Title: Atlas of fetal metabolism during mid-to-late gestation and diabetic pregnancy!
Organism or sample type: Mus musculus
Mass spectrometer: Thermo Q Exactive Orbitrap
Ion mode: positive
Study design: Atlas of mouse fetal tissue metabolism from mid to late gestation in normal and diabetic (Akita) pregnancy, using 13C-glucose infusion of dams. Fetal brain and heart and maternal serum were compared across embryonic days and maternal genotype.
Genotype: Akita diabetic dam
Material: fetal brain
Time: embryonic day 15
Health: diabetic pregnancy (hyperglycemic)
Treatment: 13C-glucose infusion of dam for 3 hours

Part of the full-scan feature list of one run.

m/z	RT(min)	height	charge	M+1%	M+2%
249.196	15.09	4.5e3	-	-	-
148.079	15.09	4.2e3	-	-	-
104.074	15.09	4.2e3	-	-	-
304.936	15.09	4.1e3	-	-	-
212.050	15.15	1.5e4	-	-	-
432.886	15.15	9.1e3	-	-	-
331.943	15.15	5.1e3	-	-	-
200.201	15.15	4.3e3	-	-	-
290.905	15.15	4.1e3	-	-	-
212.058	15.20	4.3e4	-	-	-
136.946	15.20	5.0e3	-	-	-
268.190	15.20	4.6e3	-	-	-
184.133	15.26	5.9e3	-	-	-
195.974	15.26	4.8e3	-	-	-
212.068	15.32	7.2e3	-	-	-
212.126	15.38	4.1e4	-	-	-
212.081	15.38	2.3e4	-	-	-
384.220	15.38	4.6e3	-	-	-
212.174	15.44	4.4e4	-	-	-
209.068	15.44	3.9e4	-	-	-
370.981	15.44	1.8e4	-	-	-
202.068	15.49	1.4e4	-	-	-
545.997	15.49	8.2e3	-	-	-
286.200	15.49	4.6e3	-	-	-
221.073	15.49	4.5e3	-	-	-
170.128	15.49	4.5e3	-	-	-
261.120	15.56	4.2e4	1	12	-
375.936	15.56	2.5e4	-	-	-
212.119	15.56	8.1e3	-	-	-
223.986	15.56	5.5e3	-	-	-
146.117	15.56	5.2e3	-	-	-
153.091	15.56	4.9e3	-	-	-
156.002	15.56	4.7e3	-	-	-
117.139	15.56	4.0e3	-	-	-
212.011	15.61	5.2e4	-	-	-
193.094	15.67	6.4e4	-	-	-
541.042	15.67	5.6e3	-	-	-
223.979	15.67	5.3e3	-	-	-
213.123	15.67	4.3e3	-	-	-
212.129	15.73	5.5e4	-	-	-
212.052	15.78	1.3e4	-	-	-
226.107	15.78	5.1e3	-	-	-
268.103	15.78	4.9e3	-	-	-
103.087	15.78	4.6e3	-	-	-
300.201	15.78	4.4e3	-	-	-
212.057	15.84	3.6e4	-	-	-
212.116	15.84	1.3e4	-	-	-
212.132	15.90	3.0e4	-	-	-
280.983	15.90	9.9e3	-	-	-
175.107	15.90	4.1e3	-	-	-
212.062	15.96	5.9e4	-	-	-
251.977	15.96	2.3e4	-	-	-
275.977	15.96	7.8e3	-	-	-
335.157	15.96	6.4e3	-	-	-
220.132	15.96	4.6e3	-	-	-
203.993	15.96	4.5e3	-	-	-
161.092	15.96	4.3e3	-	-	-
421.320	15.96	4.3e3	-	-	-
205.118	15.96	4.0e3	-	-	-
104.067	15.96	3.6e3	-	-	-
346.981	16.02	3.7e4	1	17	-
274.993	16.02	3.1e4	-	-	-
378.899	16.02	2.2e4	-	-	-
274.056	16.02	1.7e4	-	-	-
373.944	16.02	1.6e4	-	-	-
221.016	16.02	1.2e4	-	-	-
352.970	16.02	8.2e3	-	-	-
171.088	16.02	6.6e3	-	-	-
118.101	16.02	6.5e3	-	-	-
450.009	16.02	6.4e3	-	-	-
337.940	16.02	6.2e3	-	-	-
169.086	16.02	5.5e3	-	-	-
355.944	16.02	4.8e3	-	-	-
279.092	16.02	4.0e3	-	-	-
434.866	16.02	3.8e3	-	-	-
212.014	16.08	6.8e4	1	8	-
212.059	16.08	5.1e4	-	-	-
212.126	16.08	4.8e4	-	-	-
437.924	16.08	9.7e3	-	-	-
256.983	16.08	8.9e3	-	-	-
199.979	16.08	7.4e3	-	-	-
171.053	16.08	6.0e3	-	-	-
169.047	16.08	5.7e3	-	-	-
156.990	16.08	5.6e3	-	-	-
325.960	16.08	5.5e3	-	-	-
334.960	16.08	5.1e3	-	-	-
214.180	16.08	5.0e3	-	-	-
199.014	16.08	4.6e3	-	-	-
288.252	16.08	4.0e3	-	-	-
277.094	16.13	9.8e3	-	-	-
390.876	16.13	5.0e3	-	-	-
340.028	16.13	5.0e3	-	-	-
459.906	16.13	4.7e3	-	-	-
128.082	16.13	4.3e3	-	-	-
351.936	16.19	4.0e4	1	16	-
157.028	16.19	9.9e3	-	-	-
142.051	16.19	4.8e3	-	-	-
299.956	16.19	4.2e3	-	-	-
284.294	16.19	4.2e3	-	-	-
277.957	16.25	1.2e4	-	-	-
294.024	16.25	9.2e3	-	-	-
240.047	16.25	9.0e3	-	-	-
239.963	16.25	7.7e3	-	-	-
173.136	16.25	5.1e3	-	-	-
415.914	16.25	4.8e3	-	-	-
226.107	16.25	4.8e3	-	-	-
156.138	16.25	4.3e3	-	-	-
452.879	16.31	1.3e4	-	-	-
188.091	16.31	5.2e3	-	-	-
379.899	16.31	4.9e3	-	-	-
179.010	16.31	4.8e3	-	-	-
186.045	16.31	4.0e3	-	-	-
445.054	16.31	3.9e3	-	-	-
212.117	16.37	1.1e4	-	-	-
247.982	16.37	8.3e3	-	-	-
453.901	16.37	8.2e3	-	-	-
257.967	16.37	8.1e3	-	-	-
304.936	16.37	5.4e3	-	-	-
347.965	16.37	4.9e3	-	-	-
212.120	16.42	7.1e3	-	-	-
236.112	16.42	4.2e3	-	-	-
419.914	16.48	5.8e3	-	-	-
112.051	16.48	5.1e3	-	-	-
198.016	16.48	5.0e3	-	-	-
155.990	16.54	6.2e3	-	-	-
245.019	16.54	5.4e3	-	-	-
153.091	16.54	5.4e3	-	-	-
290.034	16.60	1.1e4	-	-	-
403.936	16.60	8.6e3	-	-	-
180.002	16.60	5.9e3	-	-	-
153.050	16.60	4.1e3	-	-	-
286.200	16.60	4.1e3	-	-	-
178.902	16.60	4.0e3	-	-	-
173.017	16.65	1.8e4	-	-	-
174.001	16.65	1.7e4	-	-	-
216.047	16.65	1.3e4	-	-	-
375.901	16.65	5.2e3	-	-	-
375.924	16.65	4.0e3	-	-	-
96.958	16.71	1.0e4	-	-	-
311.944	16.71	9.7e3	-	-	-
437.898	16.71	6.7e3	-	-	-
218.138	16.71	6.2e3	-	-	-
100.040	16.71	4.2e3	-	-	-
257.150	16.77	2.1e4	-	-	-
538.838	16.77	6.5e3	-	-	-
360.901	16.77	4.4e3	-	-	-
91.054	16.77	4.3e3	-	-	-
268.103	16.77	4.2e3	-	-	-
240.997	16.77	3.6e3	-	-	-
197.016	16.83	7.5e4	-	-	-
274.943	16.83	1.7e4	-	-	-
269.004	16.83	1.3e4	-	-	-
102.013	16.83	8.3e3	-	-	-
316.990	16.83	5.2e3	-	-	-
298.959	16.83	4.7e3	-	-	-
161.050	16.83	4.1e3	-	-	-
367.910	16.83	4.0e3	-	-	-
199.014	16.83	3.8e3	-	-	-
143.039	16.88	1.6e5	1	5	-
198.001	16.88	3.7e4	-	-	-
297.959	16.88	3.5e4	-	-	-
250.993	16.88	3.3e4	-	-	-
200.128	16.88	6.7e3	-	-	-
260.997	16.88	5.6e3	-	-	-
213.132	16.88	4.3e3	-	-	-
289.933	16.88	4.3e3	-	-	-
288.195	16.88	4.0e3	-	-	-
175.107	16.88	3.8e3	-	-	-
233.967	16.95	1.4e4	-	-	-
212.136	16.95	1.4e4	-	-	-
156.002	16.95	6.8e3	-	-	-
103.087	16.95	4.5e3	-	-	-
206.139	16.95	4.3e3	-	-	-
144.138	16.95	4.2e3	-	-	-
212.059	17.00	4.6e4	-	-	-
104.082	17.00	5.1e3	-	-	-
202.917	17.00	4.9e3	-	-	-
259.962	17.00	4.6e3	-	-	-
268.190	17.00	4.1e3	-	-	-
300.922	17.06	1.2e4	-	-	-
84.045	17.06	4.9e3	-	-	-
216.159	17.06	4.3e3	-	-	-
322.909	17.12	5.8e3	-	-	-
223.985	17.12	5.3e3	-	-	-
273.959	17.17	5.1e4	-	-	-
212.074	17.17	1.2e4	-	-	-
261.945	17.17	5.5e3	-	-	-
123.007	17.17	5.2e3	-	-	-
157.086	17.23	5.5e3	-	-	-
222.965	17.23	5.2e3	-	-	-
213.180	17.23	4.2e3	-	-	-
374.902	17.28	2.7e4	-	-	-
162.070	17.28	1.5e4	-	-	-
321.912	17.28	5.0e3	-	-	-
103.123	17.28	4.8e3	-	-	-
205.118	17.28	4.4e3	-	-	-
110.071	17.28	4.3e3	-	-	-
222.946	17.34	7.2e3	-	-	-
419.891	17.34	5.4e3	-	-	-
135.080	17.34	4.4e3	-	-	-
